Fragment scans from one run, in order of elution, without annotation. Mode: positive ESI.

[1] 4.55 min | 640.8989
#	M/Z	abundance
1	229.156	100
2	316.187	21
3	526.318	15
4	298.171	12
5	625.355	11
6	200.101	11
7	230.157	10
8	512.295	10
9	172.110	9
10	317.185	8
11	527.324	7
12	296.161	6
13	185.097	5
14	313.190	5

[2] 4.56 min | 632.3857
#	M/Z	abundance
1	229.154	100
2	316.185	23
3	526.317	12
4	298.175	11
5	313.181	10
6	230.158	10
7	242.150	9
8	317.186	8
9	200.103	8
10	625.363	8
11	185.094	8
12	280.170	7
13	132.106	6
14	299.176	6

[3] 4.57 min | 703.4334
#	M/Z	abundance
1	364.184	100
2	245.128	96
3	227.176	76
4	217.134	54
5	267.134	41
6	199.180	34
7	365.189	31
8	477.274	18
9	346.176	10
10	211.148	10
11	159.093	9
12	86.103	9
13	218.135	8
14	302.149	7

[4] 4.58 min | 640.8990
#	M/Z	abundance
1	229.155	100
2	230.155	15
3	526.328	12
4	159.093	9
5	313.188	9
6	177.060	9
7	547.153	8
8	298.173	8
9	129.106	8
10	367.198	8
11	369.212	7
12	207.065	7
13	366.216	7
14	211.146	7

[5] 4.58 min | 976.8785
#	M/Z	abundance
1	698.387	100
2	699.385	46
3	246.145	38
4	207.066	28
5	340.165	24
6	301.193	17
7	568.279	17
8	300.188	16
9	581.291	14
10	359.230	13
11	825.484	12
12	229.155	12
13	352.091	10
14	453.253	10

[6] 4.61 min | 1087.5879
#	M/Z	abundance
1	522.254	100
2	435.223	38
3	523.259	33
4	852.494	32
5	853.497	20
6	1085.646	15
7	678.346	10
8	739.421	8
9	480.276	8
10	354.173	7
11	357.170	7
12	749.380	6
13	854.516	6
14	835.445	6

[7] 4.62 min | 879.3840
#	M/Z	abundance
1	177.056	100
2	615.235	65
3	439.182	36
4	323.093	17
5	440.191	14
6	616.233	14
7	411.191	12
8	178.058	12
9	587.234	9
10	879.385	8
11	617.237	7
12	248.126	6
13	324.095	6
14	703.326	5

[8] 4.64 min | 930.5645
#	M/Z	abundance
1	591.314	100
2	930.561	38
3	592.320	28
4	704.400	13
5	705.392	13
6	799.479	13
7	573.293	9
8	227.180	9
9	221.138	8
10	216.096	8
11	245.126	8
12	462.260	7
13	186.091	6
14	593.316	6

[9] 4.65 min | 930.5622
#	M/Z	abundance
1	591.311	100
2	592.312	48
3	930.564	31
4	704.379	17
5	462.259	17
6	242.146	16
7	227.172	16
8	593.315	15
9	208.061	14
10	216.098	13
11	538.276	13
12	347.185	13
13	480.290	12
14	324.229	11

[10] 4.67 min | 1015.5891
#	M/Z	abundance
1	462.266	100
2	498.286	73
3	480.274	69
4	463.269	36
5	481.274	33
6	516.295	33
7	464.272	20
8	517.291	14
9	500.292	12
10	499.288	12
11	465.278	12
12	207.066	9
13	482.276	8
14	464.230	8

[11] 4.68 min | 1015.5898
#	M/Z	abundance
1	462.265	100
2	480.276	83
3	498.286	73
4	516.299	57
5	463.271	43
6	499.287	28
7	481.278	24
8	464.279	19
9	517.293	16
10	337.249	16
11	482.286	15
12	376.181	15
13	538.270	10
14	500.293	10

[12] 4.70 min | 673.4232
#	M/Z	abundance
1	334.174	100
2	237.122	69
3	245.127	58
4	217.135	48
5	227.176	38
6	199.182	26
7	447.258	19
8	335.175	19
9	314.208	16
10	218.137	15
11	238.123	9
12	211.150	8
13	183.148	8
14	246.125	7

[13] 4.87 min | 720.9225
#	M/Z	abundance
1	376.222	100
2	211.145	40
3	673.387	29
4	655.373	25
5	377.224	23
6	183.149	22
7	463.252	19
8	656.370	17
9	298.174	16
10	280.157	9
11	295.225	9
12	313.182	9
13	353.227	9
14	201.127	8

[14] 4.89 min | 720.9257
#	M/Z	abundance
1	376.221	100
2	211.145	28
3	655.375	27
4	673.393	25
5	463.249	25
6	377.227	25
7	183.149	17
8	313.185	17
9	279.170	14
10	166.087	13
11	674.396	11
12	280.164	11
13	298.179	10
14	485.271	8

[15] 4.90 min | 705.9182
#	M/Z	abundance
1	376.222	100
2	211.143	39
3	673.388	38
4	625.368	29
5	183.151	24
6	280.167	20
7	377.224	20
8	298.178	18
9	463.254	18
10	313.188	14
11	674.388	13
12	626.373	11
13	279.170	10
14	512.283	9

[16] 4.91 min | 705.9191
#	M/Z	abundance
1	376.219	100
2	211.144	42
3	673.390	26
4	183.151	24
5	377.223	22
6	625.366	22
7	463.254	20
8	298.177	16
9	313.185	13
10	512.284	13
11	280.164	12
12	674.393	11
13	464.260	8
14	384.222	8

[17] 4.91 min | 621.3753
#	M/Z	abundance
1	376.220	100
2	456.281	39
3	569.359	39
4	183.152	33
5	298.174	29
6	166.088	28
7	185.132	27
8	211.146	25
9	279.175	23
10	261.118	18
11	280.160	16
12	120.084	16
13	457.284	15
14	343.198	15

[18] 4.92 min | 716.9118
#	M/Z	abundance
1	376.220	100
2	211.145	35
3	200.105	24
4	673.388	24
5	625.361	23
6	313.185	22
7	377.218	21
8	384.217	20
9	280.163	20
10	183.148	20
11	463.249	17
12	674.387	13
13	508.303	11
14	298.172	11

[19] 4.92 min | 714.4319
#	M/Z	abundance
1	376.222	100
2	673.387	37
3	211.144	30
4	377.226	26
5	200.102	24
6	674.393	20
7	463.256	17
8	183.144	16
9	298.181	16
10	455.253	15
11	177.060	14
12	625.369	13
13	263.140	12
14	296.156	11

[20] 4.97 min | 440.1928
#	M/Z	abundance
1	177.056	100
2	145.030	19
3	178.055	11
4	325.105	6
5	146.034	5
6	291.127	5
7	351.084	5
8	352.082	5
9	130.947	4
10	308.077	4
11	265.158	4

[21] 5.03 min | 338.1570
#	M/Z	abundance
1	145.030	100
2	177.056	69
3	117.037	39
4	149.061	22
5	144.083	19
6	146.034	11
7	178.059	10
8	89.044	9
9	134.042	7
10	118.040	6

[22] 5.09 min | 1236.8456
#	M/Z	abundance
1	424.304	100
2	425.306	27
3	813.549	25
4	830.574	20
5	389.267	12
6	831.582	12
7	814.556	11
8	835.535	7
9	353.243	7
10	407.274	4

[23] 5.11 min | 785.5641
#	M/Z	abundance
1	379.293	100
2	361.283	40
3	380.297	23
4	362.288	9
5	381.297	6

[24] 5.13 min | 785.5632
#	M/Z	abundance
1	379.295	100
2	361.287	57
3	380.295	26
4	129.105	15
5	362.284	13
6	381.178	8
7	299.169	8
8	197.130	7
9	376.253	7
10	86.104	7
11	199.105	7
12	237.128	7
13	183.163	7
14	255.112	6

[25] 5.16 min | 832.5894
#	M/Z	abundance
1	373.272	100
2	391.282	68
3	355.260	51
4	353.246	30
5	374.274	22
6	389.265	22
7	426.317	20
8	356.264	14
9	424.305	13
10	371.253	12
11	392.283	10
12	354.252	7
13	335.236	6
14	337.250	6

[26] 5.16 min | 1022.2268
#	M/Z	abundance
1	391.281	100
2	373.273	51
3	817.582	41
4	392.285	29
5	818.582	23
6	374.277	15
7	819.586	8
8	355.257	8
9	356.262	8
10	393.288	7
11	375.277	5

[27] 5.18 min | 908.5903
#	M/Z	abundance
1	464.281	100
2	465.285	34
3	482.295	32
4	500.304	21
5	483.298	14
6	480.274	7
7	501.314	7
8	504.260	7
9	217.130	6
10	177.055	6
11	462.271	5
12	502.313	4
13	466.288	4
14	472.261	4

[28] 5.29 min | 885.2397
#	M/Z	abundance
1	885.235	100
2	177.055	47
3	120.083	11
4	110.075	8
5	178.060	8
6	558.183	7
7	157.097	7
8	339.204	7
9	346.108	7
10	355.265	7
11	173.090	7
12	215.138	7
13	179.056	6
14	199.048	6

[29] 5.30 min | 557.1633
#	M/Z	abundance
1	177.056	100
2	145.029	18
3	169.052	15

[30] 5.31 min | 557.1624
#	M/Z	abundance
1	177.055	100
2	145.032	16
3	169.050	15
4	178.059	6
5	117.037	5
6	184.076	5

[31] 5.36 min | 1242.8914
#	M/Z	abundance
1	817.581	100
2	426.319	77
3	834.608	60
4	818.585	52
5	835.612	31
6	427.323	20
7	819.588	14
8	373.272	11
9	839.565	10
10	836.613	9

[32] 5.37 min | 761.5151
#	M/Z	abundance
1	353.231	100
2	184.073	56
3	354.234	15
4	355.263	11
5	351.210	9
6	373.264	9
7	518.756	8
8	235.130	6
9	431.267	5
10	299.137	5
11	335.173	5
12	133.063	5
13	353.136	5
14	213.126	5

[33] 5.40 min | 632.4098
#	M/Z	abundance
1	355.260	100
2	373.271	34
3	356.263	17
4	431.280	16
5	465.245	8
6	447.238	6
7	483.262	5
8	337.236	4

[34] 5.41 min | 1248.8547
#	M/Z	abundance
1	839.563	100
2	840.568	58
3	431.273	38
4	818.587	24
5	426.318	24
6	427.322	23
7	819.588	19
8	841.569	18
9	817.581	13
10	432.281	10
11	836.610	10
12	835.602	10
13	373.273	8
14	428.323	8

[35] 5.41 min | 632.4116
#	M/Z	abundance
1	355.262	100
2	373.270	36
3	356.266	13
4	465.255	13
5	431.275	9
6	374.276	8
7	357.271	7
8	245.149	7
9	629.372	6
10	258.109	5
11	485.279	4

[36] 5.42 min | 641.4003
#	M/Z	abundance
1	355.260	100
2	373.270	41
3	356.262	26
4	374.275	14
5	337.247	8
6	444.200	7
7	233.079	7
8	231.091	6
9	449.201	6
10	445.184	5
11	288.145	5
12	86.104	5
13	465.204	4
14	227.185	4

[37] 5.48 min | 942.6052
#	M/Z	abundance
1	534.320	100
2	535.318	41
3	120.085	13
4	518.321	10
5	207.112	9
6	538.352	9
7	129.104	9
8	536.320	8
9	104.107	7
10	438.274	7
11	147.078	6
12	537.322	6
13	159.082	6
14	136.080	6

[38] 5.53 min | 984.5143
#	M/Z	abundance
1	258.108	100
2	480.344	46
3	159.091	19
4	481.343	16
5	259.109	12
6	120.084	11
7	356.265	8
8	191.126	8
9	282.180	7
10	227.119	7
11	558.302	7
12	366.137	6
13	356.106	6
14	84.090	6

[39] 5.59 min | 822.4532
#	M/Z	abundance
1	258.110	100
2	431.273	58
3	480.339	46
4	355.263	15
5	481.345	15
6	411.275	15
7	432.283	11
8	259.112	8
9	374.273	8
10	356.269	8
11	373.272	8
12	86.105	7
13	522.371	7
14	340.697	7

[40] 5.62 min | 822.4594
#	M/Z	abundance
1	258.109	100
2	480.349	37
3	481.342	15
4	431.273	10
5	120.084	7
6	259.105	6
7	355.272	6
8	86.101	6
9	411.267	5
10	373.268	5
11	136.078	5

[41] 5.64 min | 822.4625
#	M/Z	abundance
1	258.111	100
2	480.345	55
3	259.118	11
4	481.340	10
5	104.109	9
6	159.093	8
7	104.099	8
8	136.083	8
9	104.058	8
10	411.265	7
11	431.284	7
12	120.083	6
13	373.277	6
14	243.130	6

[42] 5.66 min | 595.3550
#	M/Z	abundance
1	180.103	100
2	162.058	41
3	208.063	18
4	181.106	15
5	303.166	12
6	190.048	11
7	209.062	9
8	124.081	6
9	337.253	5
10	159.098	5
11	304.186	5
12	319.249	5
13	205.094	5
14	130.065	4

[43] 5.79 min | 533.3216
#	M/Z	abundance
1	184.075	100
2	104.113	39
3	337.254	14
4	125.006	11
5	462.261	8
6	197.132	7
7	213.165	6
8	317.104	6
9	258.116	6
10	181.060	6
11	163.113	6
12	282.173	6
13	353.276	6
14	161.074	5

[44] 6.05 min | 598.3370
#	M/Z	abundance
1	208.060	100
2	162.057	99
3	190.049	46
4	355.260	29
5	159.123	12
6	209.062	11
7	191.055	8
8	259.168	7
9	357.274	6
10	185.130	6
11	245.155	6
12	464.273	6
13	192.067	6
14	223.143	6

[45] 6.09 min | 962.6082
#	M/Z	abundance
1	540.305	100
2	541.309	31
3	104.111	11
4	481.232	10
5	542.314	6

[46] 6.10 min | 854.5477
#	M/Z	abundance
1	540.307	100
2	437.192	90
3	541.308	53
4	481.230	48
5	104.111	45
6	415.216	34
7	119.089	33
8	105.116	12
9	387.290	10
10	135.087	10
11	416.224	8
12	542.318	7
13	371.180	7
14	435.265	7

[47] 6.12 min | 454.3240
#	M/Z	abundance
1	184.075	100
2	104.111	75
3	125.004	18
4	454.327	13
5	86.101	9
6	185.078	6
7	105.113	5

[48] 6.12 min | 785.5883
#	M/Z	abundance
1	357.277	100
2	184.075	87
3	358.282	32
4	367.247	8
5	359.283	7
6	175.147	6
7	339.268	6
8	104.112	6
9	417.234	6
10	476.306	6
11	215.176	4
12	357.235	4
13	207.137	4
14	201.164	4

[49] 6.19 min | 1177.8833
#	M/Z	abundance
1	357.277	100
2	785.591	70
3	375.288	51
4	786.594	41
5	358.280	26
6	376.292	13
7	787.599	9
8	767.581	8
9	393.300	6

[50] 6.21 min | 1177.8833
#	M/Z	abundance
1	357.277	100
2	375.287	49
3	785.592	45
4	786.592	34
5	358.281	29
6	376.291	13
7	787.600	10
8	767.577	10
9	393.295	6

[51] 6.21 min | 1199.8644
#	M/Z	abundance
1	415.278	100
2	807.571	69
3	808.586	31
4	416.284	30
5	433.288	26
6	809.584	12
7	806.556	6
8	516.281	5
9	474.306	5

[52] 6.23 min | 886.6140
#	M/Z	abundance
1	494.327	100
2	495.331	22
3	184.077	15
4	104.106	13
5	476.308	9
6	135.004	7
7	496.335	6
8	457.231	6
9	86.097	5
10	493.280	5
11	516.312	5
12	494.252	4
13	105.110	4
14	346.206	4

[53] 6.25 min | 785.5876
#	M/Z	abundance
1	184.074	100
2	357.278	76
3	393.257	16
4	358.275	14
5	339.269	6
6	394.265	5
7	185.076	5
8	355.260	5
9	375.280	4

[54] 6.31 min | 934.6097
#	M/Z	abundance
1	542.319	100
2	566.316	40
3	184.074	32
4	543.324	26
5	483.245	19
6	544.330	16
7	104.111	10
8	567.310	7
9	507.247	7
10	484.258	7
11	520.335	6
12	146.989	5
13	590.325	4
14	144.068	4

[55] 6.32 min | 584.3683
#	M/Z	abundance
1	184.075	100
2	104.111	78
3	584.371	34
4	146.060	22
5	192.068	20
6	174.057	14
7	355.266	13
8	356.271	9
9	245.157	9
10	147.066	8
11	86.101	8
12	105.112	8
13	125.000	5
14	163.150	5

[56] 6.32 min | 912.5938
#	M/Z	abundance
1	542.319	100
2	184.074	35
3	520.339	29
4	543.324	22
5	483.245	21
6	544.330	11
7	521.352	10
8	484.256	7
9	522.269	6
10	136.078	5
11	566.324	5
12	540.295	4

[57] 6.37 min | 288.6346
#	M/Z	abundance
1	184.073	100
2	125.001	30
3	104.111	28
4	256.003	25
5	214.941	22
6	86.102	19
7	274.020	17
8	167.002	17
9	140.984	15
10	270.964	13
11	240.102	12
12	237.991	12
13	143.002	12
14	188.925	12

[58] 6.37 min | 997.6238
#	M/Z	abundance
1	520.336	100
2	521.338	25
3	542.319	11
4	184.073	9
5	104.111	9
6	478.323	6
7	522.341	5

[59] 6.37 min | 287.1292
#	M/Z	abundance
1	184.074	100
2	256.000	40
3	104.110	30
4	214.942	25
5	86.103	20
6	125.001	17
7	169.021	15
8	274.021	14
9	140.989	13
10	143.004	13
11	189.009	12
12	240.097	12
13	131.002	11
14	231.935	10

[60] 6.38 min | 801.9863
#	M/Z	abundance
1	542.318	100
2	543.320	29
3	104.111	22
4	520.340	14
5	483.247	6
6	544.317	5

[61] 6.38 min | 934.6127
#	M/Z	abundance
1	542.317	100
2	543.316	34
3	520.338	22
4	104.108	17
5	483.247	16
6	544.313	7
7	258.107	6
8	184.073	5

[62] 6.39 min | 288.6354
#	M/Z	abundance
1	184.072	100
2	256.004	34
3	125.004	34
4	258.007	24
5	214.942	22
6	181.029	19
7	240.099	14
8	256.092	14
9	276.020	13
10	140.986	12
11	237.985	12
12	142.980	11
13	272.996	11
14	274.009	9

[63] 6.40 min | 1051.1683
#	M/Z	abundance
1	520.335	100
2	542.315	52
3	1039.679	22
4	543.321	19
5	1040.683	17
6	104.111	16
7	521.337	14
8	522.343	8
9	544.320	6
10	502.344	5
11	1041.744	5
12	520.246	4

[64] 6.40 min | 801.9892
#	M/Z	abundance
1	542.317	100
2	543.321	35
3	104.110	16
4	520.339	12
5	483.237	10
6	544.325	4

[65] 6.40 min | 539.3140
#	M/Z	abundance
1	483.245	100
2	104.111	42
3	484.249	10
4	146.983	6
5	337.271	4

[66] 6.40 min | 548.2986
#	M/Z	abundance
1	184.074	100
2	104.111	36
3	520.340	24
4	185.077	20
5	502.328	16
6	545.330	14
7	546.349	11
8	503.332	9
9	186.077	9
10	240.102	8
11	105.116	7
12	518.229	7
13	527.331	5
14	521.333	4

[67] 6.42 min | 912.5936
#	M/Z	abundance
1	542.322	100
2	520.343	23
3	104.112	22
4	483.246	21
5	543.325	17
6	521.340	8
7	484.249	7
8	544.322	5
9	184.077	4

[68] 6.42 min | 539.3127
#	M/Z	abundance
1	483.254	100
2	104.113	38
3	484.262	9
4	146.988	7
5	337.277	5

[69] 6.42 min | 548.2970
#	M/Z	abundance
1	184.075	100
2	104.111	43
3	185.078	34
4	545.342	22
5	502.324	21
6	546.348	15
7	520.339	11
8	361.280	9
9	258.111	7
10	334.151	6
11	314.026	6
12	503.322	6
13	240.100	6
14	86.103	5

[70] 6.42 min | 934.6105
#	M/Z	abundance
1	542.319	100
2	543.313	29
3	520.337	29
4	104.113	17
5	184.074	14
6	521.337	12
7	544.331	11
8	395.276	10
9	173.099	8
10	483.261	7
11	566.323	7
12	520.281	7
13	170.089	7
14	379.212	6

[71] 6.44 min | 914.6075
#	M/Z	abundance
1	542.323	100
2	543.322	33
3	483.250	22
4	520.339	19
5	104.114	15
6	544.326	8
7	184.074	6
8	484.255	4

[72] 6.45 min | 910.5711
#	M/Z	abundance
1	542.319	100
2	543.330	24
3	520.341	24
4	483.245	18
5	104.114	14
6	184.077	12
7	544.327	6
8	521.337	5
9	383.262	4

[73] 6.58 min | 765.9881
#	M/Z	abundance
1	518.318	100
2	519.324	33
3	104.110	12
4	459.245	10
5	520.326	9
6	496.344	8

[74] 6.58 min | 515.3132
#	M/Z	abundance
1	459.246	100
2	104.111	39
3	460.250	8
4	313.273	7
5	146.984	6

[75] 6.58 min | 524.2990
#	M/Z	abundance
1	184.074	100
2	496.338	54
3	104.110	53
4	478.329	52
5	479.332	20
6	185.077	17
7	497.342	14
8	496.230	12
9	240.102	12
10	282.005	11
11	313.271	10
12	521.342	10
13	300.016	10
14	314.025	9

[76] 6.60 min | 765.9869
#	M/Z	abundance
1	518.320	100
2	519.325	32
3	104.111	24
4	459.248	13
5	496.337	9
6	520.333	7
7	460.250	6

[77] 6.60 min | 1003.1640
#	M/Z	abundance
1	496.335	100
2	518.317	49
3	991.669	30
4	497.348	23
5	992.670	11
6	519.325	7
7	991.595	7
8	520.328	6
9	498.340	5
10	508.328	4

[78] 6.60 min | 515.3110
#	M/Z	abundance
1	459.245	100
2	104.111	34
3	460.248	6
4	146.985	6
5	313.272	5

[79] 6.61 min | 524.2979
#	M/Z	abundance
1	184.077	100
2	104.112	27
3	478.336	17
4	185.079	15
5	496.335	12
6	521.345	9
7	339.289	7
8	479.342	6
9	300.008	6
10	522.352	6
11	337.273	6
12	282.010	5
13	313.273	5
14	521.301	5

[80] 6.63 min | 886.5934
#	M/Z	abundance
1	518.316	100
2	496.340	31
3	104.111	29
4	519.325	20
5	459.247	18
6	497.352	13
7	184.073	12
8	461.247	5
9	544.337	5
10	460.262	5
11	295.161	4

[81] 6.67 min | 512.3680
#	M/Z	abundance
1	104.111	100
2	184.074	61
3	258.107	57
4	480.341	29
5	125.003	20
6	181.027	19
7	240.098	13
8	259.110	9
9	105.116	9
10	185.078	8
11	86.101	7
12	481.341	7
13	337.272	6
14	140.075	6

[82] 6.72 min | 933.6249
#	M/Z	abundance
1	496.339	100
2	497.344	21
3	498.353	14
4	184.075	12
5	104.113	11
6	504.348	11
7	518.328	7
8	519.345	7
9	544.338	7
10	505.360	6
11	482.365	6
12	518.286	5
13	542.293	5
14	478.328	5

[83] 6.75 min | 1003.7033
#	M/Z	abundance
1	522.352	100
2	480.343	70
3	482.357	65
4	104.110	41
5	481.348	39
6	544.334	38
7	523.358	33
8	1001.697	27
9	504.342	16
10	545.345	13
11	502.327	11
12	520.335	9
13	483.364	8
14	1003.700	7

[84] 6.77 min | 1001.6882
#	M/Z	abundance
1	522.353	100
2	480.343	96
3	1001.700	27
4	104.110	24
5	481.343	22
6	523.360	20
7	482.357	17
8	502.326	16
9	518.315	15
10	504.345	14
11	184.077	12
12	520.342	12
13	544.328	12
14	480.296	7

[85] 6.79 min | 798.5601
#	M/Z	abundance
1	502.328	100
2	443.251	46
3	104.112	32
4	503.327	26
5	444.252	14
6	504.336	13
7	445.259	6
8	184.074	4

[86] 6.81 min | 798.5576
#	M/Z	abundance
1	502.324	100
2	443.253	46
3	503.329	41
4	104.112	26
5	504.338	15
6	444.258	13
7	184.073	12
8	445.268	8
9	502.260	7

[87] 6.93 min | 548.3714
#	M/Z	abundance
1	184.073	100
2	104.111	34
3	185.078	15
4	258.111	10
5	105.117	9
6	136.060	7
7	162.059	6
8	175.098	6
9	199.135	6
10	340.286	6
11	341.294	5
12	104.093	5

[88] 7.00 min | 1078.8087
#	M/Z	abundance
1	780.547	100
2	781.549	59
3	721.469	14
4	782.548	11
5	722.481	6
6	184.077	6
7	615.371	4
8	502.319	4

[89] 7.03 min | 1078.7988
#	M/Z	abundance
1	780.548	100
2	781.550	57
3	782.553	16
4	721.468	10
5	722.478	7
6	783.568	7
7	216.067	5
8	684.252	4
9	86.102	4
10	713.406	4

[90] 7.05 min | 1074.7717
#	M/Z	abundance
1	780.543	100
2	781.545	41
3	782.552	21
4	104.111	14
5	780.467	11
6	722.488	7
7	565.207	6
8	185.079	6
9	806.522	6
10	721.482	6
11	451.090	6
12	359.026	5

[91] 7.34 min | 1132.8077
#	M/Z	abundance
1	780.550	100
2	781.556	52
3	782.550	13
4	184.073	4

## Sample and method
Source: Mus musculus
Instrument: maXis 4G
Run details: extract: methanol-water (7:3); treatment: PLT bile acid gavage; material: stomach
Title: Bile acids gavage experiment
Keywords: bile acids, mice
Repository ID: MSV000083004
